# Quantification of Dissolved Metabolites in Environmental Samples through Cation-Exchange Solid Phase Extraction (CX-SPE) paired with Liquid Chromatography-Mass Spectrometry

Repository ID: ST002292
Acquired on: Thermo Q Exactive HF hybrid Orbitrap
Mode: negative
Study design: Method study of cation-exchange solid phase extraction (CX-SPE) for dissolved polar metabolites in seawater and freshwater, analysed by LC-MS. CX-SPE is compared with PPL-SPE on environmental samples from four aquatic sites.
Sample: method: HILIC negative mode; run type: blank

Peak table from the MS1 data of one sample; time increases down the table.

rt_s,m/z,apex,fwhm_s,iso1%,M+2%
1191,410.986,7.1e4,15,-,-
1191,114.935,6.0e4,5,-,-
1191,186.067,4.5e4,67,-,-
1191,228.070,4.1e4,188,-,-
1192,241.085,7.4e4,18,-,-
1192,321.945,7.4e4,13,-,-
1192,226.074,6.9e4,45,-,-
1192,121.059,6.1e4,39,-,-
1192,163.051,4.4e4,69,-,-
1193,180.996,6.1e4,20,-,-
1193,268.963,5.2e4,15,-,-
1193,183.488,4.7e4,9,-,-
1193,183.495,4.7e4,12,-,-
1193,227.575,4.3e4,32,-,-
1196,114.935,6.8e4,6,-,-
1197,213.074,1.5e5,7,-,-
1197,139.937,4.6e4,118,-,-
1198,149.083,4.4e4,42,-,-
1199,61.036,6.2e4,35,-,-
1199,180.926,5.4e4,104,-,-
1199,246.898,5.1e4,57,-,-
1201,76.003,1.2e5,19,-,-
1201,239.106,5.9e4,17,-,-
1201,157.086,5.3e4,52,-,-
1201,215.057,4.4e4,9,-,-
1202,146.965,6.6e4,103,-,-
1203,139.006,8.7e4,185,-,-
1203,377.984,4.5e4,180,-,-
1203,158.055,4.4e4,19,-,-
1205,114.935,8.4e4,12,-,-
1205,205.997,7.9e4,16,-,-
1205,61.027,5.0e4,47,-,-
1208,96.976,3.6e5,83,-,-
1208,202.991,1.3e5,18,-,-
1208,212.132,4.2e4,90,-,-
1211,178.934,5.1e4,77,-,-
1214,191.094,1.1e5,153,-,-
1214,201.089,4.7e4,15,-,-
1214,217.084,4.3e4,7,-,-
1216,166.957,2.0e5,378,-,-
